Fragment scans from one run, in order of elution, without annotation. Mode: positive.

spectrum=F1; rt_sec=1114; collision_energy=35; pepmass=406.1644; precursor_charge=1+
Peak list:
    259.120 100
    388.100 6

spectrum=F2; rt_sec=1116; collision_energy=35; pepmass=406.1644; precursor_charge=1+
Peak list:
    259.112 100
    388.139 8

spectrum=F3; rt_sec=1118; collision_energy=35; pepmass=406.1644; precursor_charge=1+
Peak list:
    259.133 100
    260.179 8
    277.012 5
    388.122 9

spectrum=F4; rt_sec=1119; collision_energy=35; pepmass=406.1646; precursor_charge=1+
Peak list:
    209.137 6
    259.096 100
    260.152 9
    276.978 6
    388.116 13

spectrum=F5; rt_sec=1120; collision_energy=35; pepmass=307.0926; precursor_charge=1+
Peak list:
    174.022 5
    192.069 13
    260.961 26
    289.003 100

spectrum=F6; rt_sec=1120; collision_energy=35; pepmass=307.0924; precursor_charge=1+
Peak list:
    174.019 5
    192.078 12
    260.972 27
    289.000 100
    290.034 14

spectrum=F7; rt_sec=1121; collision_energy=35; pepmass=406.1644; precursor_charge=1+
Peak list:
    209.154 8
    259.136 100
    260.170 8
    277.029 7
    388.083 12

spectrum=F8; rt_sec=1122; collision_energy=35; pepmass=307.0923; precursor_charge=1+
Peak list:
    174.029 5
    192.053 14
    260.939 30
    288.998 100
    290.077 14

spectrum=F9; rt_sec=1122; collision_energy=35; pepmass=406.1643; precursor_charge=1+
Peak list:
    209.100 8
    259.143 100
    260.145 9
    277.018 8
    388.095 14

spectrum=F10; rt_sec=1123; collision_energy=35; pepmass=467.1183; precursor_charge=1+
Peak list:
    431.185 15
    449.054 100

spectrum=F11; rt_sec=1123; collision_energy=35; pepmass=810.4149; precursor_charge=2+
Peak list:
    666.034 19
    680.045 77
    722.602 21
    727.610 5
    736.381 100
    737.007 65
    787.755 11
    788.588 11
    793.162 9
    801.803 51
    802.527 11
    994.466 7
    1065.420 13
    1066.452 7
    1164.439 35
    1165.514 18
    1221.474 15
    1222.497 9

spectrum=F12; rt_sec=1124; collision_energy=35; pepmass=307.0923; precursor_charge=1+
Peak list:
    174.061 5
    192.066 12
    261.015 25
    289.005 100
    290.133 14

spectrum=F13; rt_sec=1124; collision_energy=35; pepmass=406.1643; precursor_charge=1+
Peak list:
    209.153 6
    259.079 100
    260.139 9
    277.048 8
    388.105 12

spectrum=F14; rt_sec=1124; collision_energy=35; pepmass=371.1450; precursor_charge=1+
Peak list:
    192.036 100

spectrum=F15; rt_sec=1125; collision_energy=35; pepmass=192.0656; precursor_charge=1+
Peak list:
    146.087 14
    174.033 100
    175.028 9

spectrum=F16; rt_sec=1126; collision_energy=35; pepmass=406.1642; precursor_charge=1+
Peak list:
    209.082 5
    259.081 100
    260.147 10
    277.009 9
    388.128 16

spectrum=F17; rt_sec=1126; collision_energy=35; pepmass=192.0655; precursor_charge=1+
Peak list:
    146.034 14
    174.034 100
    175.000 9

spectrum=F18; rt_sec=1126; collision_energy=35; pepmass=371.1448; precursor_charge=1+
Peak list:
    192.140 100

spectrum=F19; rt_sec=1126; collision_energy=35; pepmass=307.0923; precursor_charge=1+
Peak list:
    174.060 4
    192.076 14
    244.115 4
    260.929 27
    280.081 5
    289.011 100
    290.037 15

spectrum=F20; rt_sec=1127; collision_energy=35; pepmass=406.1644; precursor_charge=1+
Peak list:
    259.127 100
    260.112 11
    277.008 9
    388.140 14

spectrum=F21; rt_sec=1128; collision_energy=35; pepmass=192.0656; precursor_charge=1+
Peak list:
    146.077 14
    174.008 100
    175.030 9

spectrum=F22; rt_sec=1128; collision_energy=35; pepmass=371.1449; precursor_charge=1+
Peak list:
    192.053 100

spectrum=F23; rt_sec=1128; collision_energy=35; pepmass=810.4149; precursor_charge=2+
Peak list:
    666.072 23
    680.058 83
    681.004 10
    722.554 18
    736.395 100
    737.007 71
    787.821 15
    788.539 13
    793.404 5
    801.732 54
    802.492 17
    994.391 6
    1065.415 13
    1066.407 6
    1164.470 31
    1165.518 17
    1221.515 12
    1222.560 7

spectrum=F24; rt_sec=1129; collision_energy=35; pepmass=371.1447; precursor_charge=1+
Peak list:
    192.057 100

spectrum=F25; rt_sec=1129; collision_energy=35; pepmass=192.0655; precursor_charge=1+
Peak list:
    146.090 14
    173.991 100
    175.005 10

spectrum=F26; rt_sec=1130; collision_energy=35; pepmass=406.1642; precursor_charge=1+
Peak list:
    209.122 5
    259.094 100
    260.156 9
    277.040 9
    388.144 13

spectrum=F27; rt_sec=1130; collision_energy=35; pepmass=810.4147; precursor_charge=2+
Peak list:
    665.814 17
    666.525 11
    679.820 64
    680.529 43
    722.432 17
    723.093 10
    736.342 100
    737.036 85
    787.824 17
    788.566 19
    801.756 54
    802.468 23
    1065.408 14
    1066.491 8
    1164.490 36
    1165.558 21
    1221.557 15
    1222.569 9

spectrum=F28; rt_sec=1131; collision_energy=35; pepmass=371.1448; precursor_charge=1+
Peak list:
    192.064 100

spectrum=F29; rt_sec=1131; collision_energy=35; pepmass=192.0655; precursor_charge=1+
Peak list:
    146.070 15
    174.031 100
    175.117 8

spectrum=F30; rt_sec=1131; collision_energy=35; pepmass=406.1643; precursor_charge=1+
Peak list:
    259.131 100
    260.212 11
    277.167 8
    388.064 17

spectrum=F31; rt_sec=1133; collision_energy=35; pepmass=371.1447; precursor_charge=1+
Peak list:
    192.202 100

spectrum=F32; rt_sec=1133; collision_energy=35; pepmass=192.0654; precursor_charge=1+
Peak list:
    146.082 14
    174.002 100
    174.998 8

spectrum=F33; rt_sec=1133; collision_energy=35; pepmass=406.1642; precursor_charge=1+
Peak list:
    259.108 100
    260.108 10
    277.007 11
    388.194 15

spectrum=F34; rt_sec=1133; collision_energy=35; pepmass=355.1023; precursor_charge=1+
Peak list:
    193.122 100

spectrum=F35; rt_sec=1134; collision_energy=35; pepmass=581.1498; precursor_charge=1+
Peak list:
    443.065 4
    461.121 10
    473.061 8
    485.130 6
    497.084 6
    515.071 19
    516.094 5
    527.092 10
    545.066 21
    546.184 5
    563.071 100
    564.088 21

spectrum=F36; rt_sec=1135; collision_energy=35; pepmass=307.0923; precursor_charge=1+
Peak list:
    174.085 5
    192.027 13
    260.949 26
    289.027 100
    290.071 14

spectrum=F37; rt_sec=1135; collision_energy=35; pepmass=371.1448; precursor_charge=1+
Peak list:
    192.058 100
    353.729 8

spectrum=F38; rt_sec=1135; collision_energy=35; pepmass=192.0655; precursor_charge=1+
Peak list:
    146.067 15
    174.019 100
    175.048 8

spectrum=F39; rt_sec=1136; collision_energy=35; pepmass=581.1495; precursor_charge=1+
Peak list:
    461.155 10
    473.077 8
    485.189 7
    497.090 6
    515.105 18
    516.122 4
    527.084 9
    545.089 20
    546.120 5
    563.082 100
    564.123 21

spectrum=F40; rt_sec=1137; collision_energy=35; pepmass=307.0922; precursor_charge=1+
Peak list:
    174.086 5
    192.067 13
    260.975 28
    289.037 100
    290.018 15

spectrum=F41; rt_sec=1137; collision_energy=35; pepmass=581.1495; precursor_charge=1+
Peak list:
    461.112 8
    473.141 7
    485.121 5
    497.181 5
    515.102 15
    516.076 4
    527.131 7
    545.122 17
    546.064 5
    563.085 100
    564.084 23

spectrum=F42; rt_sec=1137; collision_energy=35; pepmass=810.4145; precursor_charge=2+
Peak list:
    666.153 30
    680.067 91
    681.052 5
    722.340 15
    723.118 15
    727.690 7
    736.350 100
    737.031 81
    788.076 30
    793.239 8
    801.956 72
    994.320 8
    1065.398 17
    1066.522 7
    1164.530 31
    1165.433 19
    1221.510 15
    1222.487 11

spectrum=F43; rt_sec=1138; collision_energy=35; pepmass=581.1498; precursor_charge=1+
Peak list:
    443.090 5
    461.115 9
    473.066 8
    485.187 7
    497.062 6
    515.069 21
    516.181 6
    527.072 10
    545.104 20
    546.122 5
    563.088 100
    564.110 20

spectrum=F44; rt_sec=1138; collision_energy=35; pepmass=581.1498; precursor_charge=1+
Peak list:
    443.128 4
    461.149 9
    473.067 7
    485.188 5
    497.048 5
    515.114 15
    516.111 5
    527.088 7
    545.099 18
    546.128 5
    563.093 100
    564.083 23

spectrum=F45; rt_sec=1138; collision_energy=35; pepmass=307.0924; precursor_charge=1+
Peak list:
    174.013 5
    192.108 13
    260.960 27
    288.986 100
    290.028 14

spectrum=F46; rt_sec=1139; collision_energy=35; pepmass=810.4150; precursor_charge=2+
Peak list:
    665.825 13
    666.525 12
    680.013 88
    680.993 14
    722.342 11
    723.079 10
    736.369 100
    736.985 71
    787.820 13
    788.585 16
    801.782 52
    802.475 23
    1065.463 15
    1066.420 8
    1164.481 36
    1165.513 16
    1221.498 13
    1222.527 10

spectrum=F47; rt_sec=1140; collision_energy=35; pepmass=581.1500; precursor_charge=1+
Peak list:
    443.118 11
    461.165 9
    473.076 8
    485.158 6
    497.117 7
    515.122 18
    516.193 5
    527.085 13
    545.075 28
    546.104 7
    563.102 100
    564.070 20

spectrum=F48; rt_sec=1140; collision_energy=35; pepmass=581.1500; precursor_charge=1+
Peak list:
    443.176 10
    461.137 8
    473.098 6
    497.182 5
    515.138 14
    527.099 12
    528.119 4
    545.134 25
    546.132 8
    563.099 100
    564.107 24

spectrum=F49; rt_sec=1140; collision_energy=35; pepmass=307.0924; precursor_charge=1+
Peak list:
    174.108 5
    192.095 12
    260.919 27
    288.986 100
    290.039 15

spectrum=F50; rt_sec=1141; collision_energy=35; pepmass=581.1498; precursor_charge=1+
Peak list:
    425.098 5
    443.129 24
    444.109 6
    461.080 9
    473.108 6
    485.139 5
    497.096 9
    515.062 17
    516.172 5
    527.106 24
    528.125 8
    545.069 42
    546.137 11
    563.051 100
    564.093 22

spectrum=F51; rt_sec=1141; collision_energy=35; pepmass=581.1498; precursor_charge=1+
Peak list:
    443.073 22
    444.113 6
    461.076 7
    473.107 5
    497.126 8
    515.088 16
    516.121 5
    527.130 21
    528.131 7
    545.100 41
    546.093 9
    563.053 100
    564.115 24

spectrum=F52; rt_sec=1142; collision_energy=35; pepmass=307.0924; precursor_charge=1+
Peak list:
    174.009 5
    192.119 14
    244.071 6
    261.014 23
    265.894 5
    279.969 6
    289.032 100
    290.022 15

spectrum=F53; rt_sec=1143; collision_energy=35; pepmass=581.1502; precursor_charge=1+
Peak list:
    425.093 7
    443.117 39
    444.076 9
    460.974 7
    473.155 5
    491.102 4
    497.143 12
    515.150 20
    516.184 4
    527.055 39
    528.119 11
    545.074 60
    546.157 14
    563.082 100
    564.071 20

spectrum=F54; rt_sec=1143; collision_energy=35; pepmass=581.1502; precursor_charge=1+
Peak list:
    425.117 5
    443.088 34
    444.119 9
    461.116 6
    497.134 9
    515.106 16
    516.152 4
    527.132 32
    528.145 9
    545.049 50
    546.086 13
    563.042 100
    564.054 24

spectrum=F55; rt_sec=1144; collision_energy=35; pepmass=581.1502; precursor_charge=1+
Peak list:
    427.181 6
    443.147 9
    444.305 11
    445.137 31
    463.154 6
    499.280 11
    516.531 4
    517.236 17
    527.134 4
    529.049 46
    545.085 5
    547.069 67
    565.055 100

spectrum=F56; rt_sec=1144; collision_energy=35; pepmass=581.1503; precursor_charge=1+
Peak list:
    425.081 7
    443.057 46
    444.149 10
    461.078 8
    491.118 5
    497.136 13
    515.124 21
    516.139 5
    527.093 41
    528.152 13
    545.026 66
    546.076 16
    563.079 100
    564.080 20

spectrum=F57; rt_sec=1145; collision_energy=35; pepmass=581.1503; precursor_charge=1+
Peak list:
    425.166 5
    443.100 41
    444.129 9
    461.059 7
    491.059 4
    497.217 13
    515.086 17
    516.124 5
    527.137 36
    528.148 11
    545.116 63
    546.104 17
    563.036 100
    564.086 24

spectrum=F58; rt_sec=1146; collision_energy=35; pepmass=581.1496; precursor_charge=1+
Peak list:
    425.101 8
    443.117 48
    444.108 11
    461.132 8
    473.095 5
    491.032 5
    497.122 13
    515.077 20
    516.214 5
    527.124 41
    528.105 11
    545.084 64
    546.161 15
    563.039 100
    564.097 23

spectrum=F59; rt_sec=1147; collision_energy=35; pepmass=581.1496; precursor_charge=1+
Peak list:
    425.132 5
    443.109 36
    444.159 9
    461.113 6
    491.061 5
    497.126 9
    515.081 15
    516.157 5
    527.127 35
    528.068 10
    545.081 60
    546.096 14
    563.025 100
    564.091 25

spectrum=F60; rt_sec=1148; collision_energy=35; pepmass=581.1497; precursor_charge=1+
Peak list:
    425.122 6
    443.081 44
    444.201 10
    461.119 8
    473.160 6
    491.215 5
    497.119 12
    498.241 5
    515.107 21
    516.153 5
    527.118 42
    528.168 11
    545.078 66
    546.192 16
    563.074 100
    564.076 22

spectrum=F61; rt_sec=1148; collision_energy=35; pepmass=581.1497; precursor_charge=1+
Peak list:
    425.117 4
    443.096 32
    444.147 9
    461.102 7
    491.177 5
    497.140 9
    515.104 14
    516.158 4
    527.061 31
    528.105 10
    545.091 53
    546.118 13
    563.060 100
    564.082 23

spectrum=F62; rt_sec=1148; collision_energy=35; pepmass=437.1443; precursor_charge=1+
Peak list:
    249.112 6
    267.074 34
    273.129 6
    285.087 100
    291.095 26
    296.990 5
    315.094 11
    333.092 7
    357.046 16
    383.210 8
    400.991 20
    418.476 6
    419.157 48

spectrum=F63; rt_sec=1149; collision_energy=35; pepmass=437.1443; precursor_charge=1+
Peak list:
    249.045 4
    267.067 32
    273.139 6
    285.080 100
    291.092 26
    297.122 5
    315.104 9
    333.029 6
    357.040 14
    383.070 5
    401.164 13
    418.996 45

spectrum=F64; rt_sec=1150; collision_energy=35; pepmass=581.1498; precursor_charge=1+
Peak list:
    425.120 7
    443.097 34
    444.065 8
    461.067 8
    473.054 4
    491.082 4
    497.123 11
    515.100 20
    516.259 5
    527.046 33
    528.121 10
    545.040 56
    546.162 13
    563.087 100
    564.100 21

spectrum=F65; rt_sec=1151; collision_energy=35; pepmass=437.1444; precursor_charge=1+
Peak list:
    249.131 4
    267.060 29
    273.078 6
    285.088 100
    291.091 25
    296.997 5
    315.162 11
    333.111 7
    357.102 13
    383.135 6
    401.059 17
    419.049 41

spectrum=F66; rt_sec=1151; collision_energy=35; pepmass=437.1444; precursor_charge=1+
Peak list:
    267.072 27
    273.125 5
    285.094 100
    286.097 8
    291.070 21
    296.927 5
    315.048 9
    333.027 6
    357.096 11
    383.083 4
    401.041 15
    419.042 43
    420.003 6

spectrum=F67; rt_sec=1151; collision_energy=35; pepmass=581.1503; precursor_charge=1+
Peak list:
    291.173 4
    425.035 6
    427.085 6
    443.074 33
    444.171 10
    461.065 9
    473.188 5
    497.143 12
    515.087 19
    516.218 5
    527.141 31
    528.215 10
    544.497 6
    545.110 49
    546.083 13
    563.061 100
    564.141 20

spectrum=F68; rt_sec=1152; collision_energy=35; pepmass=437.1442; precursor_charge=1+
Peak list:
    249.191 4
    267.153 28
    273.093 6
    285.088 100
    291.083 24
    296.985 4
    315.097 10
    333.134 7
    357.055 13
    383.029 5
    400.987 16
    419.022 41

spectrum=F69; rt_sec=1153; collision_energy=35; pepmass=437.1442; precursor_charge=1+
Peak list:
    267.083 27
    273.114 6
    285.060 100
    286.196 7
    291.111 21
    296.992 5
    315.030 8
    333.021 6
    357.036 11
    383.098 4
    401.006 16
    419.000 45
    420.133 5

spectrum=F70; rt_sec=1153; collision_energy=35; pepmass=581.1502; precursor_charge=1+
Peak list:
    425.192 5
    443.122 33
    461.238 8
    473.076 7
    497.074 13
    515.151 23
    527.153 38
    545.077 57
    563.050 100

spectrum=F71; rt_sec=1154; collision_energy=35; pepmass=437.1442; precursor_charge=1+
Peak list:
    249.188 5
    267.094 30
    273.154 6
    285.053 100
    291.089 25
    297.001 5
    315.134 10
    333.132 7
    357.053 13
    383.199 6
    401.061 16
    419.105 46

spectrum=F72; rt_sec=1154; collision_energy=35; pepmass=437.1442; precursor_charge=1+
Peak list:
    267.050 27
    273.122 5
    285.097 100
    286.206 7
    291.092 21
    315.037 9
    333.028 6
    357.092 12
    383.065 5
    400.992 15
    419.051 41
    420.147 6

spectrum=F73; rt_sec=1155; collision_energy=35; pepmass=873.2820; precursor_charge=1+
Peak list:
    285.152 27
    291.157 11
    395.126 12
    401.154 7
    413.057 14
    419.092 21
    431.158 29
    437.003 100
    538.984 7
    557.135 17
    564.883 8
    569.122 10
    575.102 8
    583.091 53
    594.952 9
    702.836 15
    720.995 23
    854.779 14

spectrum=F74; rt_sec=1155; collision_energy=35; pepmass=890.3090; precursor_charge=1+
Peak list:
    360.433 18
    561.199 9
    565.155 13
    609.447 8
    640.391 100
    658.281 13
    744.147 10
    760.417 5
    798.330 17
    815.274 8

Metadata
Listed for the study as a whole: Jatropha curcas, blank sample
Mass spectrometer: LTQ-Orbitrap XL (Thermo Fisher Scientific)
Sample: tissue: fruit; dev stage: stage 1 (female flower-buds); isolate: KDRI2022_SE15_JC0001
Data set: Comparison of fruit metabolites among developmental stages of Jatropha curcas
